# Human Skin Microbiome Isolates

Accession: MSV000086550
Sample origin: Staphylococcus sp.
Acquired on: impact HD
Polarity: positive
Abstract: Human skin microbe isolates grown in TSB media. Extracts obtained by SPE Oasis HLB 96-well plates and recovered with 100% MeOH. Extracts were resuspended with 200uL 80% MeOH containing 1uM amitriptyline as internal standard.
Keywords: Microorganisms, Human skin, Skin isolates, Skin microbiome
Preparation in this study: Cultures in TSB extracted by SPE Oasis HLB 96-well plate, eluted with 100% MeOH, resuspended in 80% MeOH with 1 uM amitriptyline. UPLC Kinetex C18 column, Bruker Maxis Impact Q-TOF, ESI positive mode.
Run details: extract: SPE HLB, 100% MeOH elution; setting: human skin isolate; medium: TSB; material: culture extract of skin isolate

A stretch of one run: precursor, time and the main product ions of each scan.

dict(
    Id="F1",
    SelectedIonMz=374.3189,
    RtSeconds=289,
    m_z=[130.9757, 148.9877, 167.0001, 223.0288, 255.2167, 256.2181],
    I=[89, 159, 66, 75, 1000, 162]
)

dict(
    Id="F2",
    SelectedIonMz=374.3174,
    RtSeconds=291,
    m_z=[130.9748, 148.9871, 166.9993, 176.9917, 223.0300, 255.2171, 256.2213],
    I=[209, 161, 94, 53, 101, 1000, 274]
)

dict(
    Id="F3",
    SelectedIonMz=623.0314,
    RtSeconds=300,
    m_z=[331.9437, 393.9631, 413.9700, 415.9667, 455.9824, 475.9890, 477.9844, 540.0036, 558.0146, 623.0317],
    I=[124, 239, 126, 141, 204, 229, 369, 1000, 331, 874]
)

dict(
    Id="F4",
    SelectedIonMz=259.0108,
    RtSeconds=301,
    m_z=[98.9448, 112.9606, 130.9751, 148.9890, 166.9532, 166.9992, 184.9685],
    I=[52, 93, 1000, 667, 79, 314, 59]
)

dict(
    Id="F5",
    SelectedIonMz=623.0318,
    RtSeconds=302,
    m_z=[331.9431, 393.9629, 413.9697, 415.9665, 455.9831, 475.9893, 477.9850, 540.0039, 558.0150, 623.0311],
    I=[117, 253, 139, 120, 196, 226, 379, 1000, 338, 864]
)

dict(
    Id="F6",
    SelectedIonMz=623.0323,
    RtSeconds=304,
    m_z=[331.9426, 393.9632, 413.9696, 415.9656, 455.9831, 475.9893, 477.9849, 540.0039, 558.0150, 623.0316],
    I=[129, 250, 150, 147, 195, 237, 392, 1000, 302, 793]
)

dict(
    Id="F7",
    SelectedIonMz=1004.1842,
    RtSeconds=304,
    m_z=[184.0873, 212.0846, 247.0881, 327.1188, 344.1462, 345.1486, 509.1667, 530.2136, 608.2371, 644.2633],
    I=[39, 148, 69, 200, 1000, 134, 59, 37, 57, 81]
)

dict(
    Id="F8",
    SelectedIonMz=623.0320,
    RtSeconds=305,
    m_z=[331.9436, 393.9631, 413.9725, 415.9657, 455.9829, 475.9897, 477.9854, 540.0035, 558.0151, 623.0314],
    I=[114, 214, 139, 147, 208, 237, 385, 1000, 353, 869]
)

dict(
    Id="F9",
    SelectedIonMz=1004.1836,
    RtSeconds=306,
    m_z=[212.0851, 247.0891, 326.1347, 327.1183, 344.1467, 345.1484, 362.0949, 509.1672, 608.2385, 644.2619],
    I=[144, 79, 34, 180, 1000, 184, 52, 104, 63, 76]
)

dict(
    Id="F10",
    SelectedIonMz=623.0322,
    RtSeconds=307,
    m_z=[331.9436, 393.9633, 413.9710, 415.9662, 455.9820, 475.9896, 477.9862, 540.0046, 558.0152, 623.0322],
    I=[123, 223, 147, 115, 200, 207, 375, 1000, 354, 856]
)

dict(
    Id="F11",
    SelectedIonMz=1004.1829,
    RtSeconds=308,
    m_z=[212.0845, 247.0892, 327.1205, 328.1194, 344.1468, 345.1490, 362.0945, 509.1654, 608.2406, 644.2629],
    I=[146, 80, 165, 34, 1000, 132, 41, 79, 48, 64]
)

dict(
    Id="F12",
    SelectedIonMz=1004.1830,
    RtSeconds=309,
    m_z=[212.0842, 247.0855, 327.1206, 344.1461, 345.1501, 509.1677, 530.2194, 608.2400, 644.2618, 743.3335],
    I=[123, 88, 184, 1000, 116, 130, 49, 55, 112, 45]
)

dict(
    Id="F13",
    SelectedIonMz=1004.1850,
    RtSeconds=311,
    m_z=[212.0833, 247.0876, 327.1179, 344.1465, 345.1517, 362.0915, 509.1658, 530.2130, 608.2319, 644.2581],
    I=[216, 81, 174, 1000, 146, 53, 60, 59, 78, 148]
)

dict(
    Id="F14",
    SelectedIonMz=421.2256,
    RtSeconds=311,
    m_z=[130.9754, 146.9570, 148.9875, 164.9701, 167.0010, 221.0371, 321.1318, 322.1358, 419.1776, 421.2256],
    I=[486, 466, 289, 76, 110, 319, 563, 164, 281, 1000]
)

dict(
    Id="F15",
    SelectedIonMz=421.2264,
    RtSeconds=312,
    m_z=[130.9745, 141.0637, 146.9563, 148.9875, 166.9993, 221.0372, 321.1323, 322.1348, 419.1768, 421.2269],
    I=[643, 171, 813, 918, 286, 229, 589, 152, 519, 1000]
)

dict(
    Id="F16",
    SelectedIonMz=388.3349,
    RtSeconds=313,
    m_z=[114.0643, 130.9749, 132.0754, 148.9893, 150.0848, 166.9991, 225.0262, 283.2495, 284.2540, 388.3350],
    I=[57, 102, 518, 139, 60, 57, 52, 1000, 256, 99]
)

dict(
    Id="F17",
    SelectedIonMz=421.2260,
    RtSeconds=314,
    m_z=[98.9454, 130.9744, 146.9575, 148.9877, 167.0005, 221.0380, 321.1312, 322.1375, 415.9650, 421.2260],
    I=[162, 1000, 254, 688, 174, 151, 541, 220, 109, 630]
)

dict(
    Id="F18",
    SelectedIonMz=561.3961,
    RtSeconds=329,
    m_z=[148.9899, 201.0955, 283.2513, 559.1494, 561.3958],
    I=[67, 87, 44, 152, 1000]
)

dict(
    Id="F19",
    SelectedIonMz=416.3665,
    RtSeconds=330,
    m_z=[95.0554, 119.0591, 283.2506, 284.2538, 297.2667, 298.2690, 416.3658],
    I=[37, 33, 374, 83, 1000, 281, 104]
)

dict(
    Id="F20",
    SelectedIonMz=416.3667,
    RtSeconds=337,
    m_z=[88.0464, 114.0623, 132.0754, 133.0768, 150.0888, 283.2533, 311.2830, 312.2872, 313.2907, 416.3669],
    I=[46, 64, 831, 145, 44, 87, 1000, 374, 51, 314]
)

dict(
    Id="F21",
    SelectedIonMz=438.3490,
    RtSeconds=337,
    m_z=[88.0456, 132.0754, 133.0783, 395.1595, 438.3492],
    I=[38, 482, 50, 109, 1000]
)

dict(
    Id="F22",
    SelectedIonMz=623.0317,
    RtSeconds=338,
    m_z=[331.9432, 393.9624, 413.9707, 415.9657, 455.9834, 475.9897, 477.9851, 540.0043, 558.0153, 623.0319],
    I=[114, 217, 154, 123, 188, 231, 359, 1000, 335, 849]
)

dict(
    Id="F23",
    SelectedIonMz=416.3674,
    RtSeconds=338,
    m_z=[70.0288, 88.0435, 114.0629, 119.0583, 132.0753, 133.0776, 150.0880, 311.2839, 312.2852, 416.3655],
    I=[58, 40, 94, 52, 812, 64, 70, 1000, 195, 190]
)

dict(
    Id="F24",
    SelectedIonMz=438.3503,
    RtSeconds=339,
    m_z=[110.0280, 114.0641, 132.0754, 395.1545, 438.3488],
    I=[69, 52, 796, 117, 1000]
)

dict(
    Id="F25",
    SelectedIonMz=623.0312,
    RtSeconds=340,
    m_z=[331.9432, 393.9635, 413.9702, 415.9657, 455.9828, 475.9909, 477.9852, 540.0037, 558.0153, 623.0314],
    I=[99, 182, 117, 119, 175, 183, 341, 1000, 324, 857]
)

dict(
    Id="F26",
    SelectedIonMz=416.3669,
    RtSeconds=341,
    m_z=[88.0429, 114.0624, 119.0577, 132.0758, 133.0792, 150.0890, 311.2823, 312.2856, 313.2905, 416.3666],
    I=[38, 106, 37, 914, 50, 67, 1000, 269, 45, 251]
)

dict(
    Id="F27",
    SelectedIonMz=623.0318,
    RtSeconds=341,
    m_z=[331.9450, 393.9628, 413.9702, 415.9661, 455.9826, 475.9896, 477.9843, 540.0034, 558.0139, 623.0319],
    I=[133, 242, 152, 149, 184, 246, 422, 1000, 330, 970]
)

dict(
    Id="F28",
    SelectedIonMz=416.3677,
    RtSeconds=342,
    m_z=[88.0422, 114.0628, 119.0567, 132.0754, 133.0760, 150.0881, 311.2829, 312.2855, 416.3654],
    I=[102, 55, 121, 719, 68, 145, 1000, 259, 224]
)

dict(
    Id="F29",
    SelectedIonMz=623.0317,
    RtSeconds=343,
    m_z=[331.9437, 393.9628, 413.9703, 415.9660, 455.9813, 475.9889, 477.9864, 540.0034, 558.0153, 623.0318],
    I=[108, 208, 131, 151, 193, 214, 394, 1000, 299, 919]
)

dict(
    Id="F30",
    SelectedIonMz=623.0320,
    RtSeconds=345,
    m_z=[393.9632, 413.9701, 415.9655, 455.9827, 475.9895, 477.9852, 540.0040, 541.0060, 558.0139, 623.0317],
    I=[215, 118, 111, 199, 216, 380, 1000, 101, 326, 977]
)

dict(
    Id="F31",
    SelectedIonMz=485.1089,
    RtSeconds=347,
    m_z=[485.1082],
    I=[1000]
)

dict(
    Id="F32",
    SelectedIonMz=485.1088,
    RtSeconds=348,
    m_z=[171.0388, 485.1092],
    I=[42, 1000]
)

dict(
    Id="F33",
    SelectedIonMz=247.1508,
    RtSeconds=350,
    m_z=[83.0261, 98.0301, 103.0243, 120.0514, 124.0594, 148.0622, 149.0671, 154.0479, 165.0902],
    I=[68, 69, 53, 229, 1000, 264, 67, 156, 102]
)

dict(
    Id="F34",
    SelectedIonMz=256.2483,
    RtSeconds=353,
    m_z=[83.0522, 88.0432, 100.0472, 102.0610, 130.9746, 256.2479],
    I=[44, 84, 31, 149, 35, 1000]
)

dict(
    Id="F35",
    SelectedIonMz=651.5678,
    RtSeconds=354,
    m_z=[115.0578, 116.0419, 237.2052, 311.2861, 351.2919, 352.2912, 369.3017, 370.3016, 387.3098, 651.5643],
    I=[1000, 117, 97, 137, 420, 243, 477, 93, 170, 399]
)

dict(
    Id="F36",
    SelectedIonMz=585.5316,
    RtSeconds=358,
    m_z=[198.9518, 304.2492, 305.2519, 306.2545, 437.1883, 558.0085, 583.2637],
    I=[34, 1000, 331, 34, 107, 146, 38]
)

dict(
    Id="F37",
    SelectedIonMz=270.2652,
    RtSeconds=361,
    m_z=[88.0425, 102.0611, 116.0806, 270.2651],
    I=[116, 116, 42, 1000]
)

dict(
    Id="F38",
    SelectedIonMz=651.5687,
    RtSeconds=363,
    m_z=[115.0583, 283.2484, 333.2782, 351.2931, 352.2771, 353.2783, 369.3016, 387.3098, 397.3323, 651.5637],
    I=[1000, 126, 141, 353, 191, 108, 257, 104, 185, 341]
)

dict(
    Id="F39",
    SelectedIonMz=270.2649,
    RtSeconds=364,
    m_z=[102.0610, 158.1307, 214.2009, 270.2645],
    I=[114, 63, 64, 1000]
)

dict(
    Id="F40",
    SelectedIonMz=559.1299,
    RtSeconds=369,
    m_z=[559.1295, 559.5129],
    I=[1000, 50]
)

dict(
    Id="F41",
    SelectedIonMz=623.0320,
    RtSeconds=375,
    m_z=[331.9433, 393.9644, 413.9698, 415.9660, 455.9831, 475.9891, 477.9851, 540.0038, 558.0147, 623.0325],
    I=[136, 235, 128, 148, 201, 249, 383, 1000, 322, 828]
)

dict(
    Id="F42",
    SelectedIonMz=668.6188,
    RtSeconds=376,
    m_z=[115.0581, 283.2503, 284.2534, 311.2821, 312.2864, 351.2914, 369.3062, 495.4378, 665.5863, 668.6194],
    I=[339, 1000, 205, 957, 207, 253, 201, 440, 130, 341]
)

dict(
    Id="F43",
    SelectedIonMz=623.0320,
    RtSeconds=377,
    m_z=[331.9433, 393.9630, 413.9696, 415.9654, 455.9829, 475.9894, 477.9856, 540.0040, 558.0152, 623.0318],
    I=[127, 254, 143, 154, 205, 231, 407, 1000, 332, 877]
)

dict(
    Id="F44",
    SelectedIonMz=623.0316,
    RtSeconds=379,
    m_z=[331.9425, 393.9637, 413.9716, 415.9662, 455.9831, 475.9902, 477.9849, 540.0039, 558.0151, 623.0331],
    I=[103, 215, 151, 135, 219, 240, 377, 1000, 303, 793]
)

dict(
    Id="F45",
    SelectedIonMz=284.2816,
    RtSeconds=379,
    m_z=[74.0252, 88.0437, 97.0335, 100.0457, 102.0617, 116.0782, 144.1123, 158.1286, 228.2149, 284.2809],
    I=[15, 100, 16, 18, 72, 24, 15, 19, 21, 1000]
)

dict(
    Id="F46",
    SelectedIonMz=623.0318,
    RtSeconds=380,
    m_z=[331.9428, 393.9640, 413.9706, 415.9668, 455.9825, 475.9900, 477.9854, 540.0046, 558.0148, 623.0323],
    I=[122, 230, 172, 147, 224, 209, 431, 1000, 319, 820]
)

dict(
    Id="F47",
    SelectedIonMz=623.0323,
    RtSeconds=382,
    m_z=[331.9431, 393.9633, 413.9704, 415.9664, 455.9827, 475.9901, 477.9852, 540.0042, 558.0153, 623.0318],
    I=[143, 205, 154, 136, 221, 232, 376, 1000, 333, 941]
)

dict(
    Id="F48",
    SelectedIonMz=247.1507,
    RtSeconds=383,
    m_z=[70.0330, 120.0529, 124.0595, 125.0617, 148.0622, 149.0638, 154.0493, 165.0888],
    I=[29, 216, 1000, 56, 131, 41, 78, 45]
)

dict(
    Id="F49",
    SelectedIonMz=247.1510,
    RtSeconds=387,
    m_z=[83.0270, 84.0331, 98.0290, 107.0301, 120.0533, 124.0593, 125.0630, 148.0624, 154.0497, 165.0908],
    I=[30, 31, 44, 46, 68, 1000, 49, 159, 123, 78]
)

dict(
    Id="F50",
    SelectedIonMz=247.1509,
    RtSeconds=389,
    m_z=[83.0287, 107.0298, 120.0514, 124.0599, 125.0631, 148.0623, 154.0495, 165.0891, 189.0956, 245.1080],
    I=[50, 58, 107, 1000, 30, 164, 85, 37, 40, 40]
)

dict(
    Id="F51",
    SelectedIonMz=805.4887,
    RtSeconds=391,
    m_z=[69.0359, 203.0357, 264.9923, 283.0056, 284.0103, 401.1995, 523.4689, 524.4733, 545.4547, 805.4873],
    I=[19, 30, 19, 1000, 106, 25, 249, 128, 23, 158]
)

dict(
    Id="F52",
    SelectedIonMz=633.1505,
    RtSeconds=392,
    m_z=[223.0449, 226.0270, 285.0061, 301.0467, 355.0561, 356.0625, 357.0585, 358.0640, 371.0883, 633.1498],
    I=[14, 13, 18, 15, 28, 13, 39, 18, 13, 1000]
)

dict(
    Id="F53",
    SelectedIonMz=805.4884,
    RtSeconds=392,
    m_z=[184.0531, 264.9903, 282.9671, 283.0056, 284.0068, 523.4677, 524.4688, 545.4502, 546.4553, 805.4862],
    I=[19, 25, 17, 1000, 67, 212, 94, 20, 20, 177]
)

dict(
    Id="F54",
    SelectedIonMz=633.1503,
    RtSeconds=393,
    m_z=[223.0459, 225.0372, 284.9982, 299.0521, 301.0476, 355.0598, 356.0622, 357.0591, 358.0572, 633.1499],
    I=[17, 16, 12, 15, 14, 37, 19, 55, 19, 1000]
)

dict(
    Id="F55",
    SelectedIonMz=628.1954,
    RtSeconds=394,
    m_z=[223.0456, 224.0474, 225.0254, 284.9979, 299.0479, 355.0616, 356.0635, 357.0612, 359.0215, 625.0355],
    I=[437, 160, 364, 533, 546, 1000, 263, 175, 255, 232]
)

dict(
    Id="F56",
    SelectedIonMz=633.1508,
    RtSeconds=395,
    m_z=[225.0436, 284.9956, 299.0481, 300.0541, 301.0488, 355.0566, 356.0614, 357.0582, 361.0156, 633.1501],
    I=[20, 27, 21, 24, 25, 28, 39, 56, 26, 1000]
)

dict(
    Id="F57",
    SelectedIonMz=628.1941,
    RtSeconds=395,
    m_z=[223.0454, 225.0278, 284.9962, 299.0490, 300.0498, 355.0597, 356.0623, 357.0601, 359.0212, 625.0299],
    I=[627, 367, 479, 611, 225, 1000, 457, 242, 231, 218]
)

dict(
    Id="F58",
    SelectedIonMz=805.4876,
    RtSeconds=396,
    m_z=[123.0879, 283.0059, 284.0108, 285.0081, 401.2045, 523.4708, 524.4800, 525.4738, 545.4545, 805.4916],
    I=[24, 1000, 76, 47, 24, 221, 86, 30, 28, 134]
)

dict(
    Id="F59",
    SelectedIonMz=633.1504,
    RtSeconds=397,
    m_z=[227.0234, 284.9950, 355.0587, 356.0586, 357.0558, 631.4807, 633.1492],
    I=[51, 55, 73, 50, 53, 67, 1000]
)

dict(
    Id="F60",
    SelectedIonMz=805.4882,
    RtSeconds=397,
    m_z=[111.0890, 203.0380, 283.0057, 284.0081, 285.0134, 523.4709, 524.4760, 545.4346, 739.4486, 805.4921],
    I=[27, 26, 1000, 70, 31, 313, 71, 28, 28, 135]
)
